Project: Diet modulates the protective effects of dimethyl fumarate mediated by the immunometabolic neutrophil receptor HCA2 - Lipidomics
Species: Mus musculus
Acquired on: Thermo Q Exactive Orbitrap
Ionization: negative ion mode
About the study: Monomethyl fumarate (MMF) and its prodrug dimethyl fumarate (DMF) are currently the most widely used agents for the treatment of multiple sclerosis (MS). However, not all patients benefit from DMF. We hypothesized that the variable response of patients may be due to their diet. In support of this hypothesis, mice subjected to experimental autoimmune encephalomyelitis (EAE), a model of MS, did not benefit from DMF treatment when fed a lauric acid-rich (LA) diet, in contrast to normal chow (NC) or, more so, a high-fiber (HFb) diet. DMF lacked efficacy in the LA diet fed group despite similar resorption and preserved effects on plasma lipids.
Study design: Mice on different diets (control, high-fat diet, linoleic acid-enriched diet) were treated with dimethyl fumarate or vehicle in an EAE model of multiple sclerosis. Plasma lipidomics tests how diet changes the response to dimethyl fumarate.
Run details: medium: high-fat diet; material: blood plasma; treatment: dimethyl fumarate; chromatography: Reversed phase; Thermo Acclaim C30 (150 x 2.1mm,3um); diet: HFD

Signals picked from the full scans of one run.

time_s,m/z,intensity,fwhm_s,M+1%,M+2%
963,1457.565,3.0e5,19,70,29
963,866.630,2.6e5,11,53,-
963,1525.552,2.4e5,17,56,27
963,903.637,2.3e5,15,48,37
963,1039.612,2.1e5,17,55,41
963,896.677,2.1e5,19,65,-
963,1107.600,2.0e5,15,56,57
963,1063.655,2.0e5,17,49,19
963,830.596,2.0e5,61,-,-
963,1267.618,1.8e5,17,73,17
963,1175.586,1.8e5,17,53,43
963,1199.632,1.8e5,17,63,-
963,1243.574,1.8e5,14,54,40
963,1335.606,1.7e5,17,58,-
963,1593.540,1.5e5,15,62,30
963,1918.301,1.5e5,12,122,66
963,1403.593,1.4e5,19,65,-
963,1471.582,1.4e5,17,57,-
963,1311.560,1.4e5,17,57,56
963,1134.616,1.4e5,15,58,-
963,862.668,1.4e5,15,47,-
963,836.654,1.3e5,21,57,30
963,2054.270,1.2e5,12,110,75
963,998.643,1.1e5,17,57,-
963,1202.603,1.1e5,17,55,-
963,1379.548,1.1e5,19,73,56
963,728.561,1.0e5,11,-,-
963,845.763,1.0e5,11,55,-
963,1270.589,9.9e4,17,62,-
963,1539.568,9.7e4,17,86,-
963,1447.536,9.4e4,19,63,59
963,1661.528,9.0e4,15,78,-
963,1607.555,8.7e4,15,58,-
963,1338.576,8.6e4,17,61,-
963,2259.241,8.0e4,8,-,-
963,845.746,7.8e4,11,-,-
963,1406.565,7.6e4,17,63,-
963,948.705,7.6e4,17,46,-
963,1111.608,6.9e4,15,53,-
963,1515.523,6.5e4,20,79,63
963,1093.667,6.5e4,17,-,-
963,316.948,6.4e4,88,-,-
963,1365.614,6.0e4,15,62,-
963,1297.628,5.7e4,15,76,-
963,1393.562,5.7e4,15,60,-
963,936.674,5.5e4,17,71,-
963,1247.581,5.3e4,15,50,-
963,642.562,5.2e4,14,-,-
963,1583.503,5.1e4,17,107,60
963,822.687,5.0e4,10,-,-
963,1065.614,5.0e4,14,-,-
963,1189.602,4.5e4,15,-,-
963,1729.516,4.3e4,20,77,-
963,1501.590,4.3e4,19,-,-
963,1325.576,4.3e4,21,-,-
963,1383.555,3.9e4,14,-,-
963,636.596,3.8e4,10,-,-
963,1352.594,3.8e4,11,-,-
963,2001.305,3.8e4,12,-,-
963,1651.493,3.7e4,17,-,-
963,1269.571,3.7e4,12,-,-
964,694.637,6.2e4,19,-,-
964,1542.541,6.1e4,15,64,-
964,1474.552,5.5e4,22,69,-
964,1451.546,4.9e4,19,-,-
964,1675.543,4.9e4,24,-,-
964,1461.555,4.3e4,19,-,-
964,1529.537,4.1e4,20,-,-
966,920.677,1.2e5,25,66,-
966,541.464,7.7e4,22,-,-
966,1315.568,5.4e4,15,58,-
967,875.690,6.8e4,6,-,-
967,858.640,6.0e4,9,-,-
967,378.154,3.7e4,84,-,-
969,668.623,8.7e4,14,46,-
970,1080.575,1.3e5,11,58,19
970,1148.565,1.1e5,12,51,-
970,714.627,4.7e4,9,-,-
972,876.614,4.2e5,11,51,13
972,944.602,2.4e5,11,50,20
972,1012.589,1.7e5,11,64,20
972,1046.641,8.0e4,12,57,-
972,1216.551,7.2e4,12,66,-
972,1284.537,6.5e4,11,57,-
972,730.578,5.7e4,11,-,-
972,1352.526,4.2e4,9,65,-
972,564.938,4.2e4,65,-,-
972,1172.564,3.9e4,14,70,-
974,910.664,8.1e5,11,51,21
974,832.648,6.6e5,9,52,53
974,859.663,5.4e5,9,58,15
974,832.623,2.7e5,15,57,-
974,886.702,2.1e5,12,59,20
974,978.651,2.0e5,11,61,27
974,900.612,1.4e5,14,44,-
974,770.609,1.0e5,11,51,-
974,856.692,8.9e4,12,-,-
974,968.601,7.8e4,14,50,-
974,1090.854,7.1e4,11,71,-
974,1036.588,6.5e4,14,-,-
974,960.566,5.6e4,11,-,-
974,384.936,5.0e4,81,-,-
974,958.578,4.4e4,11,-,-
974,956.653,4.4e4,11,60,-
974,1114.629,4.1e4,9,-,-
974,992.663,3.8e4,12,-,-
975,874.703,8.2e5,10,53,16
975,828.697,4.9e5,10,54,18
975,678.607,2.3e5,9,52,-
975,942.691,1.8e5,10,52,21
975,632.601,1.7e5,9,46,16
975,842.638,1.5e5,14,-,-
975,864.675,1.5e5,10,50,46
975,924.675,1.1e5,14,-,-
975,894.663,1.1e5,27,58,-
975,668.579,7.9e4,10,-,-
975,695.598,7.7e4,10,46,-
975,1010.678,7.1e4,9,55,-
975,1104.575,5.0e4,12,64,-
975,892.695,5.0e4,9,-,-
978,756.595,3.3e5,14,47,-
978,693.550,1.3e5,10,45,-
978,824.582,7.5e4,14,46,-
978,1056.743,4.7e4,12,-,-
978,673.878,4.5e4,65,-,-
978,778.580,4.1e4,17,67,-
978,892.569,3.7e4,12,-,-
978,657.891,3.6e4,29,51,-
979,589.903,4.5e4,79,-,-
981,922.695,3.5e5,21,57,12
981,990.683,7.0e4,21,69,-
981,605.890,5.5e4,81,-,-
981,1510.941,4.9e4,12,91,-
981,632.927,4.7e4,77,-,-
981,700.913,4.2e4,32,-,-
981,660.874,3.9e4,32,-,-
982,1058.670,4.5e4,21,74,-
982,1126.658,3.6e4,13,68,-
984,784.627,2.3e5,14,40,20
984,852.615,4.7e4,16,-,-
986,942.586,1.1e5,12,54,-
986,1010.574,1.0e5,12,53,-
986,820.649,1.0e5,22,58,-
988,732.595,2.3e5,12,46,-
988,874.599,2.0e5,10,51,-
988,682.637,1.2e5,10,51,-
988,1018.746,1.1e5,10,63,50
988,714.846,7.6e4,39,-,-
988,510.883,7.5e4,37,-,-
988,728.645,7.4e4,10,55,-
988,1078.561,7.1e4,12,59,-
988,1055.736,5.4e4,10,-,-
988,1086.734,4.9e4,12,-,-
988,800.582,4.9e4,12,-,-
988,972.739,4.7e4,8,63,-
988,1214.536,4.2e4,10,-,-
988,915.655,3.7e4,12,-,-
989,834.641,7.1e5,14,54,16
989,846.663,4.4e5,16,49,-
989,588.899,4.0e5,83,-,-
989,656.888,2.8e5,72,-,-
989,724.876,2.3e5,41,16,-
989,1163.755,1.7e5,16,59,22
989,902.629,1.6e5,14,55,20
989,792.863,1.5e5,37,-,-
989,670.904,1.4e5,43,-,-
989,534.927,1.4e5,39,-,-
989,578.871,1.1e5,37,-,-
989,646.859,9.6e4,39,-,-
989,970.617,9.0e4,12,65,-
989,1038.604,7.9e4,14,76,-
989,806.878,7.8e4,37,-,-
989,1106.591,5.7e4,12,-,-
989,1174.579,5.0e4,12,-,-
989,565.127,4.6e4,79,-,-
989,1242.565,4.4e4,12,-,-
989,832.667,4.1e4,12,-,-
989,633.115,3.9e4,77,-,-
989,698.875,3.9e4,61,-,-
989,1310.554,3.9e4,10,-,-
989,716.844,3.7e4,29,-,-
989,932.826,3.7e4,22,-,-
989,582.883,3.6e4,63,-,-
992,736.648,3.4e5,12,51,14
992,685.594,3.4e5,12,27,-
992,520.912,3.3e5,85,-,-
992,810.519,2.4e5,12,43,30
992,962.572,2.3e5,12,53,-
992,808.522,2.1e5,12,56,-
992,1030.560,1.9e5,12,43,14
992,885.710,1.5e5,16,-,-
992,774.529,1.5e5,12,53,-
992,940.800,1.4e5,10,61,14
992,706.638,1.3e5,12,64,-
992,1098.548,1.3e5,10,52,-
992,774.560,1.2e5,10,41,76
992,1166.536,9.9e4,10,68,-
992,860.851,9.0e4,35,-,-
992,1234.523,8.0e4,10,70,-
992,928.839,6.7e4,30,-,-
